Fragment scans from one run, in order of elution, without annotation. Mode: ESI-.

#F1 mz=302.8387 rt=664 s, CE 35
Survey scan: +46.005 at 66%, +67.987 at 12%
mz,intensity
218.8121,100
129.0185,1

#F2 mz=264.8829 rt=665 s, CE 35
mz,intensity
180.8250,100
193.0577,28
190.0272,26

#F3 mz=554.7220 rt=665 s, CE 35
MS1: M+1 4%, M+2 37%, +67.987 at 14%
mz,intensity
470.5665,100
386.7710,8

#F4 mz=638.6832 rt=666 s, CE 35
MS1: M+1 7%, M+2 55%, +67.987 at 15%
mz,intensity
554.4495,100
470.5637,35
553.7339,3
551.8284,2
552.7614,1

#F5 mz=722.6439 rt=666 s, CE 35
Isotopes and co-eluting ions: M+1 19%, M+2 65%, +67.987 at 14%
mz,intensity
638.3584,100
554.6460,27
470.6509,7
554.0180,4
636.6810,2
386.6522,2
639.1310,1

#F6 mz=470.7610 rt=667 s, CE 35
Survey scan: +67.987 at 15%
mz,intensity
386.6777,100
302.9420,7

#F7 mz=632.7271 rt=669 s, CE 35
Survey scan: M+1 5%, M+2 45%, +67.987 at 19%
mz,intensity
548.1796,100
464.4471,76
548.8591,51
380.8193,37
546.0074,25
467.0181,17
333.9531,11
267.9569,11
496.6566,10
296.8580,8
526.5727,5
463.4329,5
470.7823,5
378.1556,4

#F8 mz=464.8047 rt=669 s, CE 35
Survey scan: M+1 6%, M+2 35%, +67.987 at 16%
mz,intensity
379.7744,100
378.2093,24
302.7510,6
381.3956,6
404.3062,2
404.9956,1

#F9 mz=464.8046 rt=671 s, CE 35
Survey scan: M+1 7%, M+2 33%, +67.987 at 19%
mz,intensity
380.7015,100
380.0759,30
378.1147,9
345.0455,5
379.0553,2
302.9207,2

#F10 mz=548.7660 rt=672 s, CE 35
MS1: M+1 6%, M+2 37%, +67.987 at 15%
mz,intensity
464.4007,100
380.6993,69
296.7885,17
379.9866,9
323.1397,6
463.4857,6
296.1246,1
461.9377,1

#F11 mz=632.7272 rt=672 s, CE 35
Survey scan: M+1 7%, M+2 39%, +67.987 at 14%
mz,intensity
548.1332,100
380.6564,29
464.8107,22
464.1584,21
572.7418,5
334.1398,4
548.8665,4
605.0984,4
386.7106,4
470.8010,3
526.6341,3
496.4973,2
518.9223,2
568.4872,2

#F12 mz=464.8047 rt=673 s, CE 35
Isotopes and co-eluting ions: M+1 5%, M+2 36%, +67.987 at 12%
mz,intensity
380.1432,100
381.0527,36
296.7616,18
378.0705,13
302.8565,6
404.7589,4
213.0243,3
345.0441,3
374.3122,3
161.0659,2
290.9386,1

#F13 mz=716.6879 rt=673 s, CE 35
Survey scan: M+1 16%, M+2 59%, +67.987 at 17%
mz,intensity
548.4348,100
632.1758,70
550.6392,40
380.7404,34
464.5420,32
632.8858,29
601.8099,21
630.5449,12
580.5278,9
673.9523,8
583.8521,8
296.7098,7
670.6047,6
533.8741,6

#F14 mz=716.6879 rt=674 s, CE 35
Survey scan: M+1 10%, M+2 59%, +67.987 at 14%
mz,intensity
632.6749,100
548.3883,77
464.3505,46
550.6755,42
631.7753,37
547.2553,22
554.9173,21
645.0054,17
670.3692,13
542.4462,11
584.1181,8
572.7289,8
601.8154,7
638.5287,7

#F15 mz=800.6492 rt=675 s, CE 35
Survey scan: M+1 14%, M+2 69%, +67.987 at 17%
mz,intensity
632.3594,100
548.3093,79
716.2799,77
464.3964,44
715.5452,40
631.5543,14
634.4617,9
296.8200,6
713.6462,4
754.7243,4
664.1411,3
545.5804,2
555.9606,1
670.8105,1

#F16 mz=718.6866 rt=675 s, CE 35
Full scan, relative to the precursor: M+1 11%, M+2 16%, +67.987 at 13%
mz,intensity
634.4544,100
550.4661,32
633.5771,11
552.3235,6
466.3741,5
612.0547,5
382.3715,3
548.6132,3
586.0870,3
672.3895,3
635.3423,3
597.7435,2
380.8898,2
598.4498,1

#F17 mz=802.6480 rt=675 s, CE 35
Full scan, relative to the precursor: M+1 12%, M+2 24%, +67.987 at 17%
mz,intensity
718.3682,100
550.3396,51
634.5809,48
633.9429,23
548.3264,20
632.6105,17
717.4254,15
464.2977,12
631.7940,9
466.4617,9
756.5511,6
380.8148,5
380.0847,5
755.7706,5

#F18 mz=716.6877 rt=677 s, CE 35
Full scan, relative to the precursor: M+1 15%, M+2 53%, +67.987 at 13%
mz,intensity
632.5850,100
548.4938,81
631.9258,61
464.5237,60
547.8812,38
550.7341,34
670.3640,17
614.7662,17
608.9271,14
380.6830,13
552.1705,12
508.5303,11
533.9140,9
629.6697,8

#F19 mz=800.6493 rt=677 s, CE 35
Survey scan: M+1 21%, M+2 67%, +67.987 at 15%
mz,intensity
716.1907,100
548.3499,91
632.0224,55
632.6896,40
464.5411,23
715.3375,19
380.6938,18
634.6441,10
754.5771,7
296.8526,6
463.9091,5
713.5926,4
717.1310,4
380.0011,4

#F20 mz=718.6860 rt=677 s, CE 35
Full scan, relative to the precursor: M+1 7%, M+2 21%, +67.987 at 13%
mz,intensity
634.6182,100
633.9440,32
550.6461,26
464.0569,8
627.9024,7
604.2001,7
552.7209,6
582.9138,5
586.0724,4
580.7016,3
466.4817,3
672.3369,3
464.9157,3
296.8323,3

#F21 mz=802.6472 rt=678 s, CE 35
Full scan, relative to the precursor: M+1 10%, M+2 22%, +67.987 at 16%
mz,intensity
718.2752,100
634.4059,77
550.5428,45
548.3978,22
466.5315,19
633.7923,18
756.6338,16
549.8970,14
632.4229,14
717.5616,9
716.4952,8
382.3217,8
715.6653,8
464.5331,7

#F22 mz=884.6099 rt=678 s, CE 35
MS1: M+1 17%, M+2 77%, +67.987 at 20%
mz,intensity
716.1846,100
632.4058,65
548.3972,57
800.2779,51
464.4545,28
799.4683,22
631.5729,11
715.1552,9
713.6352,5
838.2062,5
630.1848,5
797.5391,3
718.2213,3
754.0270,2

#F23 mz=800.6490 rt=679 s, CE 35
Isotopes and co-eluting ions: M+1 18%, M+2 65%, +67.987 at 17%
mz,intensity
632.5539,100
548.3887,98
716.3495,79
464.4482,45
715.4483,24
380.7183,21
631.7044,16
296.8228,6
753.9803,5
754.6642,4
634.4630,4
380.0667,3
629.9003,3
670.0297,2

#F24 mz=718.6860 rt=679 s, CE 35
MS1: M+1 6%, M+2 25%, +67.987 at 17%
mz,intensity
634.7774,100
634.0703,51
550.5157,50
552.3942,20
537.9782,13
380.2664,10
672.8318,9
632.6948,9
551.1224,9
548.0195,5
483.2536,4
544.9174,4
616.7303,3
464.2709,3

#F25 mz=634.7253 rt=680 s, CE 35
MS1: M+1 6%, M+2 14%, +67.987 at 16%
mz,intensity
550.7733,100
550.0268,19
548.5107,8
617.1628,6
380.1619,5
588.6757,5
441.1504,5
536.1474,3
464.6529,3
514.7574,2
312.3628,2
498.8888,1

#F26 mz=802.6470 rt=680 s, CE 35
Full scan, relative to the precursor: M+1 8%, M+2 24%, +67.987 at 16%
mz,intensity
634.3854,100
718.5366,94
550.3256,58
717.8809,44
632.3392,22
548.1517,18
756.5133,13
672.6581,12
464.4703,11
548.7545,8
784.5779,7
716.1326,7
466.4930,7
296.7681,6

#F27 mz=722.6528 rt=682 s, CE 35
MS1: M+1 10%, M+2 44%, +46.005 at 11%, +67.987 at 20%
mz,intensity
638.4968,100
676.4448,100
554.3293,18
592.4733,12
655.5701,4
635.6970,4
637.8024,4
636.7227,3
704.7672,1

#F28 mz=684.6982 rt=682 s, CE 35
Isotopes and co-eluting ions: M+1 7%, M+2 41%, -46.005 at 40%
mz,intensity
600.4643,100
598.7079,15
637.8719,5
642.0267,2
528.8839,2
640.7551,2
638.9221,2
666.7218,2
503.2889,1
341.1773,1

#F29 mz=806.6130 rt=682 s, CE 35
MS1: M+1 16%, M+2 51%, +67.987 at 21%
mz,intensity
722.5286,100
638.4717,50
554.4420,12
721.8300,12
760.6530,7
788.5302,5
719.9797,4
720.7345,4
528.8671,3
383.0874,2
386.7546,2
470.9050,1
739.2254,1

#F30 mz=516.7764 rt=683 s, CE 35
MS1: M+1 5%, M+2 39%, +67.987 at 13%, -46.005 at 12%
mz,intensity
337.1234,100
432.7729,85
293.0299,27
430.8550,18
498.9464,7
498.2667,5
449.9587,2
380.3709,2
265.0090,1
337.7705,1
340.2745,1
397.0535,1
173.1266,1

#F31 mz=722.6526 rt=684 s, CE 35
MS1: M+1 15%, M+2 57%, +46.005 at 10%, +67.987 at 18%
mz,intensity
676.3646,100
638.6071,73
637.8067,24
592.8481,13
554.6318,7
656.2296,5
668.5417,5
592.1620,4
636.6434,4
552.6271,3
554.0057,3
676.9656,3
551.7806,2
704.5969,2

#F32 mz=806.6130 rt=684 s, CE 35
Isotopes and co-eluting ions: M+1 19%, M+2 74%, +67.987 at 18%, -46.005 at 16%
mz,intensity
722.2685,100
638.4631,31
554.5027,6
552.3604,3
744.7795,3
760.4759,2
720.5515,2
766.2520,1
759.0986,1

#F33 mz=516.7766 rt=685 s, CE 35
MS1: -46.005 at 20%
mz,intensity
432.8066,100
337.1163,53
430.8362,17
449.0628,5
174.8369,4
497.9844,3
456.8401,3
381.1931,3
499.0997,3
427.1527,3
262.3152,2
472.7782,2

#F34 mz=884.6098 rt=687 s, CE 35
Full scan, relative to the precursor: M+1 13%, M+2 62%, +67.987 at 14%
mz,intensity
632.3124,100
716.3419,74
548.5431,56
800.4138,39
799.7076,32
715.6515,30
464.4360,27
547.7982,6
838.3706,4
798.6743,3
296.8052,2
546.9537,1
545.9415,1

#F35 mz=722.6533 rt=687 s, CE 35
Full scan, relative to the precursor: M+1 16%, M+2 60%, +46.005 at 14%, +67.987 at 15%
mz,intensity
676.4116,100
638.5276,72
636.6545,16
592.5588,14
554.4261,11
658.7643,10
666.8422,5
655.6741,4
470.8011,4
637.8569,3
704.5768,1
382.8777,1
466.9207,1
684.2072,1

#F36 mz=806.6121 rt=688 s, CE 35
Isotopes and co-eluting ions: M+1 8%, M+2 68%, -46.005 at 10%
mz,intensity
722.4395,100
638.6021,51
637.9832,10
554.8522,10
470.5090,8
760.4041,6
554.1661,6
720.1542,3
785.9432,2
552.5164,2
386.6818,1

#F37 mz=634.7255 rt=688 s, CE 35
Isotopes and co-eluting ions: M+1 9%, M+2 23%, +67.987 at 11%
mz,intensity
550.4129,100
466.3743,40
380.3789,19
588.6057,10
464.7623,6
498.7498,5
482.3364,5
574.7482,3
548.4495,3
467.0961,2
296.9385,2

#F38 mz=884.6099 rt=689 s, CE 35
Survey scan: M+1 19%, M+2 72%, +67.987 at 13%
mz,intensity
716.1673,100
799.8984,56
632.5450,53
548.5264,53
631.8174,28
547.7522,19
380.3945,16
800.5263,10
754.5781,5
296.8108,5
798.3725,4
557.4280,3
630.2430,3
752.5776,2

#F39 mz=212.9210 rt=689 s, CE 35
mz,intensity
128.9264,100

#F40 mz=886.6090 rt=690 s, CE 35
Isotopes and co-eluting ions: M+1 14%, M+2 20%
mz,intensity
718.2431,100
802.0618,82
634.1503,54
550.3674,49
548.3388,32
632.4064,27
466.4188,20
716.0258,20
631.6354,17
840.4080,14
634.8896,8
464.3317,7
800.4360,6
548.9865,6

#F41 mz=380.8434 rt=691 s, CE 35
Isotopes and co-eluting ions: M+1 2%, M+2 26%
mz,intensity
296.7991,100
129.0708,8
213.0023,4
365.1828,2
335.2230,2

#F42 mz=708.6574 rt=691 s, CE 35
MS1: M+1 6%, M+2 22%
mz,intensity
624.4274,100
540.4317,71
456.3846,36
538.6022,15
549.8954,8
671.8022,8
453.9714,7
286.9053,5
637.1390,4
372.7733,3
662.0486,1

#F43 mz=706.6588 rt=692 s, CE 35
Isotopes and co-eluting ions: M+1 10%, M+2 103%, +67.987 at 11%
mz,intensity
538.4904,100
622.6079,62
454.4562,51
621.8141,32
286.7114,4
548.3593,2
547.1409,2
371.1055,2

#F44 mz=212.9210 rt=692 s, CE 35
mz,intensity
128.9400,100

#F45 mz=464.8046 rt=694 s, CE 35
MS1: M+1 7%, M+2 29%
mz,intensity
296.7389,100
379.8734,24
212.7846,4

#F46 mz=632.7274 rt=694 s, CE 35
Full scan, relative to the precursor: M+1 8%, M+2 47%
mz,intensity
548.2953,100
464.4459,24
296.7509,19
546.7601,16
548.9330,9
555.8214,6
465.1799,3

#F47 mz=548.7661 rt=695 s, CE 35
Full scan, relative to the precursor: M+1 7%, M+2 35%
mz,intensity
464.4971,100
400.0900,8
400.9022,3
243.8681,2
381.1954,2
462.1420,2

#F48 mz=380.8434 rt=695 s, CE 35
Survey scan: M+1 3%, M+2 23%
mz,intensity
169.9290,100
212.9703,95
364.1366,95
253.1604,74
128.9386,74
336.8205,57
237.0174,55
211.1969,41
309.2890,34
294.6815,26
307.3535,24
153.9172,21
321.0038,19
268.2192,15

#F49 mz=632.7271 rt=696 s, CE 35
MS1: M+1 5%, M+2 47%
mz,intensity
548.5901,100
464.3493,76
421.0839,16
380.7764,12
556.8986,11
521.8896,9
490.1320,8
215.0365,6

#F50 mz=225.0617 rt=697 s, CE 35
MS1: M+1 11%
mz,intensity
179.0940,100

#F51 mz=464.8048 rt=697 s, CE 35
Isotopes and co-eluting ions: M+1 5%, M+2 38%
mz,intensity
380.9772,100
380.3510,86
379.0340,33
296.7594,29
321.9386,25
319.8383,13
446.9860,12
419.0365,9
388.9918,8
237.8160,7
248.1470,6
255.1084,6
437.1886,5
294.2194,4

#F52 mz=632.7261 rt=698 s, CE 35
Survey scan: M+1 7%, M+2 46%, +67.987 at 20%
mz,intensity
548.7698,100
557.1364,97
614.3068,75
462.9245,39
602.9534,37
482.7473,36
558.0637,33
558.8904,30
556.1550,18
464.9299,14

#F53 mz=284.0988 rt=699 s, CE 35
mz,intensity
269.1239,100
182.1752,86
248.1118,31
104.0331,29
266.1984,22
240.0587,20
246.2411,14
153.9772,13
256.0088,12
210.1492,10
195.0637,8
110.8872,8
136.0908,6
265.1144,6

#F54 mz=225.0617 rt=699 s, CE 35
mz,intensity
179.0095,100

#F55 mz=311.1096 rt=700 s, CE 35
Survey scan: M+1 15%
mz,intensity
237.0907,100
293.0503,29
160.9153,19
113.0493,14
267.7107,9
148.9440,8
131.0656,7
296.0997,5

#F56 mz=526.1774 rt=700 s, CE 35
mz,intensity
355.2281,100
441.7794,64
356.0829,40
489.7838,25
451.9417,20
452.9496,18
337.2986,16
341.9763,16
174.9657,14
354.1926,9
358.1589,9
379.9125,8
352.1573,7
317.2371,7

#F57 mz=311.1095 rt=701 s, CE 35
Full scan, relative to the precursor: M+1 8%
mz,intensity
237.1986,100
149.1518,11
179.0804,9
273.1292,6
293.1782,5
134.8638,5
225.0009,4
283.2603,4
294.9644,3
226.9622,3
164.9274,2
241.7440,2
131.0158,1

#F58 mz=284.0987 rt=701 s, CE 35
mz,intensity
103.9889,100
131.9429,83
269.1109,58
265.9795,54
245.9652,27
200.2352,16
192.1339,12
155.1112,11
257.2001,10
237.1334,10
163.8983,7
265.2869,7
121.9505,6
99.9581,6

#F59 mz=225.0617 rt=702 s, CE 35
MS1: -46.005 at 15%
mz,intensity
179.0376,100
165.7755,2
181.1114,2

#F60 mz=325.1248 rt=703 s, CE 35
mz,intensity
193.0727,100
265.0932,47
247.0116,6
145.1410,5
112.9940,4
306.9872,4
131.8925,3
268.0811,3
130.8333,2
182.8420,2
114.9704,2
307.8747,1

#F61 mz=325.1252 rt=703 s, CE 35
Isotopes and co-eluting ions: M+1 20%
mz,intensity
193.0880,100
265.0833,81
144.9546,8
247.0710,4
156.8149,2
171.8077,2
113.0799,2
268.1836,1
281.3449,1
225.2203,1

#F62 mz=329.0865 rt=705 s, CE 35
mz,intensity
145.0883,100
126.9357,8
127.9975,2
109.0302,2
311.1005,1

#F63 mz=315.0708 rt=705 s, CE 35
mz,intensity
145.1325,100
131.0448,71
112.9803,9
127.1017,7
297.1777,6
113.8498,2
257.1099,2
108.8593,2
298.0347,1
240.9826,1

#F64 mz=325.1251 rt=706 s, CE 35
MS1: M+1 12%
mz,intensity
192.9137,100
265.1019,51
130.9989,12
145.0218,7
247.1403,5
113.0107,5
101.0286,2
174.7868,2
148.9776,2
296.8160,1
307.1861,1
160.9684,1
282.1849,1
195.9353,1

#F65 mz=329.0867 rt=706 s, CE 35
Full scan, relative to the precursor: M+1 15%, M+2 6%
mz,intensity
145.0071,100
126.9848,8
109.0299,2
128.0319,2
311.1084,1

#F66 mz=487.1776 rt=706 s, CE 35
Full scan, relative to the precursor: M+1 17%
mz,intensity
341.1463,100
144.9947,79
219.1149,2
383.2931,2
179.0405,1
228.9152,1
414.3779,1

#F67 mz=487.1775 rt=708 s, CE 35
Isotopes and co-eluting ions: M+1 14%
mz,intensity
341.1461,100
144.9839,79
179.0760,2

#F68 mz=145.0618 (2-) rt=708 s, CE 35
mz,intensity
126.9954,100
128.0244,13
109.0646,7

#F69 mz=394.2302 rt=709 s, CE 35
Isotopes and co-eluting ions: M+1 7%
mz,intensity
144.9576,100
126.8719,6
128.0203,4
335.1471,2
361.7692,2
364.1775,1

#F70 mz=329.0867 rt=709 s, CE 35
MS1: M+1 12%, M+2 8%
mz,intensity
145.0110,100
127.0480,9
128.0784,2
109.0106,2

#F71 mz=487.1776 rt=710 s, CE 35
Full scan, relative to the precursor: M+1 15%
mz,intensity
341.1876,100
145.0503,77
178.9086,1

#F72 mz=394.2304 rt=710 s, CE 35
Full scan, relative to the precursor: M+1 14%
mz,intensity
144.9814,100
126.9812,7
363.7557,1
229.8656,1
172.9898,1
128.0811,1

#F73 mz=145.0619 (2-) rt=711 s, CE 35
mz,intensity
126.9849,100
128.0123,14
109.0121,6

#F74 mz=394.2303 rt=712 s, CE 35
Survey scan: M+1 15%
mz,intensity
144.9987,100
127.0046,9
128.0380,4
375.9511,1

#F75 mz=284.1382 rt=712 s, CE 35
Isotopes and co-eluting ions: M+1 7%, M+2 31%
mz,intensity
145.1223,100
269.1007,6
265.2935,5
139.8658,2
255.9563,1
171.0611,1

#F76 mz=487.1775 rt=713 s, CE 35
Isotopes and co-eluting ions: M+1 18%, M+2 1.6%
mz,intensity
342.0914,100
145.0120,82
146.1104,54
341.0192,32
305.0848,4
441.9531,3
179.2108,2

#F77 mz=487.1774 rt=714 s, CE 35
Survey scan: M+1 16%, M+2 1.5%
mz,intensity
342.2127,100
145.0128,75
341.1591,61
146.0250,29
178.9843,4
305.0191,3

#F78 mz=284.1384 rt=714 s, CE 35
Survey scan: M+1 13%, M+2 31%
mz,intensity
145.0480,100
269.0368,12
182.1364,10
127.1099,4
146.0594,3
266.1180,3
103.9260,1

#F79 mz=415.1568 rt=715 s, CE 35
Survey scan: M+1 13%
mz,intensity
269.2068,100
251.1695,31
371.3972,24
191.1849,14

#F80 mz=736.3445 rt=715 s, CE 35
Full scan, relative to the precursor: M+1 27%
mz,intensity
638.1743,100

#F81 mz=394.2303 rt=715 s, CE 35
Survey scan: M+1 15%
mz,intensity
377.4100,100
349.3909,82
359.4428,59
258.9621,48
142.9088,23
153.1596,23

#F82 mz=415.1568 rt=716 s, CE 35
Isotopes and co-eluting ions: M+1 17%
mz,intensity
269.2144,100
251.2653,14

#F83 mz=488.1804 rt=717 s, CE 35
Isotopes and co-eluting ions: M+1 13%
mz,intensity
342.2530,100
145.0686,71
341.1945,58
146.0742,40
339.9022,6
218.0759,5
238.0303,5

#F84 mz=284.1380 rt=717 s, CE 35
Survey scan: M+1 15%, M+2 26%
mz,intensity
145.0523,100
269.1277,16
182.0660,13
256.3070,8
146.1092,7
215.2486,5
184.1264,5
131.0676,3
211.8571,3
225.1447,2
265.2488,2
266.1940,2
126.9312,2
127.8845,2

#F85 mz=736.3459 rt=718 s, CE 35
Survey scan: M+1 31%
mz,intensity
490.3495,100
466.2033,91

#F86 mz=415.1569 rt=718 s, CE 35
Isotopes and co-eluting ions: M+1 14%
mz,intensity
268.9561,100
179.2817,30
165.1990,19

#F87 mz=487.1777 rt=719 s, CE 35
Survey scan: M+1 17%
mz,intensity
146.0618,100
342.1547,92
341.1559,78
145.0962,64
178.9356,11
305.0973,9
471.1822,5
160.9236,4
143.1227,4
251.1432,3
251.9480,3
180.1497,3
342.8500,3
294.1725,2

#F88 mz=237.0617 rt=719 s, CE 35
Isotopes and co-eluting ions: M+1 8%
mz,intensity
86.9035,100
128.8739,48
219.0362,24
111.1285,1
115.1150,1
192.8624,1

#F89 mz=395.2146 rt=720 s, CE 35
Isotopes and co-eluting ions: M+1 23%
mz,intensity
345.0098,100
379.2420,82
159.1013,63
146.0872,63
184.1333,60
377.8221,59
281.1030,50
377.0152,47
291.9030,44
259.1859,42
296.1451,37
282.0101,36
349.3730,20

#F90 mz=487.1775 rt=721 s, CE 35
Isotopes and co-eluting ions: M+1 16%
mz,intensity
146.0742,100
342.1117,67
145.1272,41
341.1516,29
305.1908,7
178.9937,5
470.1711,5
351.1098,3
179.9068,2
237.1834,2
399.1086,2
354.9872,2
154.9823,2
269.1458,1

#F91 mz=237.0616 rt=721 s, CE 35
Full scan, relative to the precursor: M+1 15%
mz,intensity
86.9157,100
128.9675,50
219.0954,18
115.0919,1
111.0337,1

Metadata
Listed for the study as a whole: Petroselinum crispum, blank sample
Mass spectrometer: LTQ-FT (Thermo Fisher Scientific)
Run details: tissue: shoot; treatment: greenhouse grown; organism: Petroselinum crispum; cultivar: Paramount
Data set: LC-MS analysis of parsley
Accession: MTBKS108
